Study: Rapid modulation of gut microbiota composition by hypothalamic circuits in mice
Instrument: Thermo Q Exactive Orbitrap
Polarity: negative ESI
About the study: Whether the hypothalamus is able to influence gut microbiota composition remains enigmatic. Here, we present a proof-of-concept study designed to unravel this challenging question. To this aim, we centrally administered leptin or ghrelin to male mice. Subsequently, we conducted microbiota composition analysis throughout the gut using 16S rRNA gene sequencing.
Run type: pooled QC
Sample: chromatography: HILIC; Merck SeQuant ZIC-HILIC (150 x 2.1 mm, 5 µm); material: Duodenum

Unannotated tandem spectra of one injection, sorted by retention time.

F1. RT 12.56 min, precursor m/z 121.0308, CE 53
- abundant [above 30% of base peak]: 121.0310
- less abundant [5-30%]: 50.9589	61.0432	78.3362	86.6880

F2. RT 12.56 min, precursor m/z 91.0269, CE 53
- abundant [above 30% of base peak]: 51.7045

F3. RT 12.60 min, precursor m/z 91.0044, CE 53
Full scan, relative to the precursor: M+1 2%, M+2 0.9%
- abundant [above 30% of base peak]: 62.4087	62.8185	76.9051

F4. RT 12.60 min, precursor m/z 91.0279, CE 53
- abundant [above 30% of base peak]: 50.0103	57.0395	57.0876	58.9157	61.8930	62.0763	62.9145	63.8882	64.0741	69.9237	76.0181	83.0940

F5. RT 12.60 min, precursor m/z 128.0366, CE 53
- abundant [above 30% of base peak]: 54.0268	57.0117	91.9925	128.0370

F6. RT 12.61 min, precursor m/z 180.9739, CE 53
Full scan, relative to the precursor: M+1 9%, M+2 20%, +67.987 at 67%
- abundant [above 30% of base peak]: 54.0493	90.0304	91.9882	91.9932	95.8570	124.8547

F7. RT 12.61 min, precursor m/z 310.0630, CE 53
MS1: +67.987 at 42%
- abundant [above 30% of base peak]: 111.1186	120.8625	131.0844	181.1226

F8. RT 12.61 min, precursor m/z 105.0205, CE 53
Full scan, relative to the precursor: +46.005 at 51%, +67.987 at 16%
- abundant [above 30% of base peak]: 59.0137
- less abundant [5-30%]: 57.0402	72.9934	91.9909	105.0202

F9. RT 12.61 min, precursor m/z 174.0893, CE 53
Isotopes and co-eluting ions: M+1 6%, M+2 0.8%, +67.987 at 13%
- abundant [above 30% of base peak]: 74.0251	83.0258	91.9919	132.0871	156.9455	160.1654

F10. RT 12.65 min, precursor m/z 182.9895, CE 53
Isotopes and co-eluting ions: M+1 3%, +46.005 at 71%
- abundant [above 30% of base peak]: 68.9958
- less abundant [5-30%]: 112.9871

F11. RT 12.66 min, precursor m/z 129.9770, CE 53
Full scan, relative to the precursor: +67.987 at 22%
- abundant [above 30% of base peak]: 61.9883
- less abundant [5-30%]: 88.0412	91.9902

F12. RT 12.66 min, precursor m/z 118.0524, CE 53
- abundant [above 30% of base peak]: 74.0250	78.8769	91.9917	118.0524
- less abundant [5-30%]: 51.0572	70.0610	76.0383	97.9530

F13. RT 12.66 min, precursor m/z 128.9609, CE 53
- abundant [above 30% of base peak]: 84.9436
- less abundant [5-30%]: 72.2132	74.1273	75.7482	80.2340	91.9904	107.9219

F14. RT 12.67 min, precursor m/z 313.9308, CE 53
- abundant [above 30% of base peak]: 61.9883
- less abundant [5-30%]: 57.9300	78.9593	91.9928	204.2252

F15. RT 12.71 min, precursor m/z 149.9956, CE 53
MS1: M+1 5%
- abundant [above 30% of base peak]: 77.7953	83.8094	87.4250	91.9891	149.9961

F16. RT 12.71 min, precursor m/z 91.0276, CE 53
- abundant [above 30% of base peak]: 66.6371	81.8282	88.9762

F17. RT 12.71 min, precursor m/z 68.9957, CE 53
- abundant [above 30% of base peak]: 59.6136

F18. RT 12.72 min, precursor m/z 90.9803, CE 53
- abundant [above 30% of base peak]: 57.5774	60.5892	83.0244

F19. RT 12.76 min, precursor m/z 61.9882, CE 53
- abundant [above 30% of base peak]: 61.9883

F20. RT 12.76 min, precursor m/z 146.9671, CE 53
- abundant [above 30% of base peak]: 61.9883
- low abundance [below 5%]: 91.9936

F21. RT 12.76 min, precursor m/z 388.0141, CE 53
- abundant [above 30% of base peak]: 78.9594
- less abundant [5-30%]: 140.0129	214.0495
- low abundance [below 5%]: 61.9948	332.3453

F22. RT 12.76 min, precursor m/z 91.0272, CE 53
- abundant [above 30% of base peak]: 67.2397	71.5349	72.5100	74.3962

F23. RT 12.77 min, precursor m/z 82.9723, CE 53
- abundant [above 30% of base peak]: 60.7708	67.2386

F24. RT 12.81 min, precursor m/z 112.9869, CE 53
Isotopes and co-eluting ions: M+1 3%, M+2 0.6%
- abundant [above 30% of base peak]: 68.9959
- low abundance [below 5%]: 112.9870

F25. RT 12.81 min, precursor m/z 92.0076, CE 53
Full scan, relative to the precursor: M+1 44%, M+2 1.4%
- abundant [above 30% of base peak]: 59.7281	81.4414	86.0052

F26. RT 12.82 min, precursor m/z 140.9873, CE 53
- abundant [above 30% of base peak]: 55.5919	76.9706	79.3268	87.3347	91.9912	121.3797

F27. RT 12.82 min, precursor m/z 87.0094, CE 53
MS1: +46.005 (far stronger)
- abundant [above 30% of base peak]: 51.3960	53.4328	53.4584	79.8493	87.0098

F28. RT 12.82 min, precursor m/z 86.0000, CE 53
- abundant [above 30% of base peak]: 86.0002
- less abundant [5-30%]: 61.8404	71.2265

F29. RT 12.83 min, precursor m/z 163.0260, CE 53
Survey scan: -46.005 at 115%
- abundant [above 30% of base peak]: 55.5109	61.7354	62.9550	91.9935	92.3877

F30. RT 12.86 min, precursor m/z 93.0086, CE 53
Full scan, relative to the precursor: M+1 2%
- abundant [above 30% of base peak]: 65.0143	76.0359	78.0095	81.0438	85.0611	93.0102

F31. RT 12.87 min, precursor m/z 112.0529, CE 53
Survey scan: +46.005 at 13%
- abundant [above 30% of base peak]: 112.0531
- less abundant [5-30%]: 91.9912
- low abundance [below 5%]: 57.2489	62.5665

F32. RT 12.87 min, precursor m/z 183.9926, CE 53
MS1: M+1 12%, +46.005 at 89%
- abundant [above 30% of base peak]: 68.9959	69.9993
- less abundant [5-30%]: 91.9917	102.8816	103.0765	112.9870	113.9904	165.9890

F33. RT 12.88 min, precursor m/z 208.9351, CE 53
- abundant [above 30% of base peak]: 50.8141	90.4321	91.9894	101.7546	194.8078	205.5863

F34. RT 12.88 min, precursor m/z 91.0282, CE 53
- abundant [above 30% of base peak]: 50.0373	51.4347	53.4111	63.0819	69.2212	79.6996

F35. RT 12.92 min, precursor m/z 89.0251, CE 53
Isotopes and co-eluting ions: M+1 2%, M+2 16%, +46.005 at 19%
- abundant [above 30% of base peak]: 89.0252
- low abundance [below 5%]: 53.9183	62.7562	63.8411	71.0141	83.7839

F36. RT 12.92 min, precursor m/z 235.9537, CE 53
- abundant [above 30% of base peak]: 61.9883

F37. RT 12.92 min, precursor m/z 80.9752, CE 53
- abundant [above 30% of base peak]: 51.9761	57.2443	63.4417	64.6663	66.3005	75.1892	79.2497

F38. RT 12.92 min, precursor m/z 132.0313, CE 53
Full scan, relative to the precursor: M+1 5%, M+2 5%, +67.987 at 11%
- abundant [above 30% of base peak]: 88.0411	132.0316
- less abundant [5-30%]: 51.0053	71.0140

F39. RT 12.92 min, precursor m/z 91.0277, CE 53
- abundant [above 30% of base peak]: 58.4611	63.1256	87.4650

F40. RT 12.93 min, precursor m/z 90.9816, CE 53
- abundant [above 30% of base peak]: 53.6018	54.3451	85.7900	86.7034

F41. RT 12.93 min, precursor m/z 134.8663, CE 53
- abundant [above 30% of base peak]: 65.0145	92.0262	134.8667
- less abundant [5-30%]: 53.9292	58.0017	75.0090	89.0251	91.9932	132.9589

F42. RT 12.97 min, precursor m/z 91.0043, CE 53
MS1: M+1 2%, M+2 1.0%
- abundant [above 30% of base peak]: 50.3677	50.6250	55.8285	68.2011

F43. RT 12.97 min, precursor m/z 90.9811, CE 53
- abundant [above 30% of base peak]: 57.4094	63.3844	64.9752

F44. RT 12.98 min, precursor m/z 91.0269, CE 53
- abundant [above 30% of base peak]: 59.9852	60.0234	67.3453	67.7549	74.0759

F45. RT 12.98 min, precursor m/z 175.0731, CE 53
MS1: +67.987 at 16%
- abundant [above 30% of base peak]: 64.0421	74.0608	91.9911	114.1386	145.0632	156.9454

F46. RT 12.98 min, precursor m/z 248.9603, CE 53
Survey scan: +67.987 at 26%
- abundant [above 30% of base peak]: 61.9883	68.9859	99.9268	100.0202	103.8848

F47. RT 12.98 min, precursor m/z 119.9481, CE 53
- abundant [above 30% of base peak]: 61.9884
- less abundant [5-30%]: 51.7031	56.0222	68.5769	91.9923	115.7108

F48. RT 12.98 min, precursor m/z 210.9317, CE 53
- abundant [above 30% of base peak]: 60.1994	62.4852	68.9959	86.8246	93.3160	110.2703	122.3978	122.4514	123.0132

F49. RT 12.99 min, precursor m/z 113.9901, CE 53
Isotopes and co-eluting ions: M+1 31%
- abundant [above 30% of base peak]: 53.4627	53.9294	57.3644	68.9955	69.9993	83.3013

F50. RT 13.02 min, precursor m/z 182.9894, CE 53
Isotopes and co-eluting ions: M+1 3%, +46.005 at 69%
- abundant [above 30% of base peak]: 68.9959
- less abundant [5-30%]: 112.9871

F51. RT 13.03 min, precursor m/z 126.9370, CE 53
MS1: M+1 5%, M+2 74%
- abundant [above 30% of base peak]: 82.9466
- less abundant [5-30%]: 89.8653	91.9915

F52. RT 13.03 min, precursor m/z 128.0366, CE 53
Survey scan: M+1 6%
- abundant [above 30% of base peak]: 128.0368
- less abundant [5-30%]: 51.3259	51.4985	67.3994	78.7644	79.3033	79.3553	82.7944	83.8755

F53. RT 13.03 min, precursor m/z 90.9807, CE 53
- abundant [above 30% of base peak]: 83.5926

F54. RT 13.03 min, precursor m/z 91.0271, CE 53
- abundant [above 30% of base peak]: 52.7533	55.0308	70.3611	76.0430

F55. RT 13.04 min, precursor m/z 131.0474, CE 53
- abundant [above 30% of base peak]: 56.4282	61.9883	74.0250	82.8211	86.9409	89.8219	127.2987

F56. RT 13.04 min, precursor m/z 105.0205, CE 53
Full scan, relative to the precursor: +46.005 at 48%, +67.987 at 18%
- abundant [above 30% of base peak]: 59.0137
- less abundant [5-30%]: 50.8350	53.4999	56.7594	65.5105	75.4060	85.1364	88.0030	105.0206

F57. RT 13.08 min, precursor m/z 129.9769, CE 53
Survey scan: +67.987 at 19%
- abundant [above 30% of base peak]: 61.9883
- low abundance [below 5%]: 74.0578	88.0410	91.9908

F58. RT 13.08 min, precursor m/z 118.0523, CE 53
- abundant [above 30% of base peak]: 72.0093	74.0251
- less abundant [5-30%]: 118.0528

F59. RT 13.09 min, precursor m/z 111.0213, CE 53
- abundant [above 30% of base peak]: 78.9594
- less abundant [5-30%]: 50.0912	54.1456	66.9553	76.5972	79.4804	84.1295	84.4297	99.5156	111.0212

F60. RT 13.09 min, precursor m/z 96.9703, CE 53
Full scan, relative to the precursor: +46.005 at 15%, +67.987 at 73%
- abundant [above 30% of base peak]: 78.9594
- less abundant [5-30%]: 79.9579	96.9709
- low abundance [below 5%]: 51.0476

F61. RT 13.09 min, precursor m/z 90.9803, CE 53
- abundant [above 30% of base peak]: 57.9860	64.0856	65.0176	75.9653	90.9803

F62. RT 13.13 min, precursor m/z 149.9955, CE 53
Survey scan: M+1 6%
- abundant [above 30% of base peak]: 55.6434	58.5736	59.1300	60.0232	62.1915	104.6472	112.1472	124.2550	149.9960

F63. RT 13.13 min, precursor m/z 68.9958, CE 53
- abundant [above 30% of base peak]: 69.0095

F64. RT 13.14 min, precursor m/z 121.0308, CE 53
- abundant [above 30% of base peak]: 121.0309
- less abundant [5-30%]: 51.0961	51.1195	64.8724	75.3085	91.9914

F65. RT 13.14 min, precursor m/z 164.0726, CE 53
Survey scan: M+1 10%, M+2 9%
- abundant [above 30% of base peak]: 64.0962	72.0378	84.0853	91.9896	112.9850

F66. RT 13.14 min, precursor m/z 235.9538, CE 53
- abundant [above 30% of base peak]: 61.9883
- less abundant [5-30%]: 81.8684	142.1295	154.8304

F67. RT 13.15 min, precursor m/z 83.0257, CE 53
- abundant [above 30% of base peak]: 83.0257
- less abundant [5-30%]: 54.6086	56.3638	65.4097

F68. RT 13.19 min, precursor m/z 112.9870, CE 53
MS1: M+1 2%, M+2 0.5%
- abundant [above 30% of base peak]: 68.9958
- low abundance [below 5%]: 112.9872

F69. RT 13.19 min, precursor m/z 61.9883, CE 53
- abundant [above 30% of base peak]: 61.9884

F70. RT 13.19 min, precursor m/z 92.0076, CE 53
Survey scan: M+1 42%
- abundant [above 30% of base peak]: 51.1899	52.8580	76.9682	80.4739	87.0168

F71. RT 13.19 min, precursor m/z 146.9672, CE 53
- abundant [above 30% of base peak]: 61.9883

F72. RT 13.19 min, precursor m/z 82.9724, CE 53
- abundant [above 30% of base peak]: 67.8464	74.8723

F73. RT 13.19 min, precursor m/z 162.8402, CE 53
- abundant [above 30% of base peak]: 61.9886	91.9922	162.8408
- less abundant [5-30%]: 63.8836	67.0851	95.8860	117.0215

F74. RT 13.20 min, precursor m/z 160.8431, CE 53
- abundant [above 30% of base peak]: 87.5940	89.7050	160.8438
- less abundant [5-30%]: 56.4676	121.6074
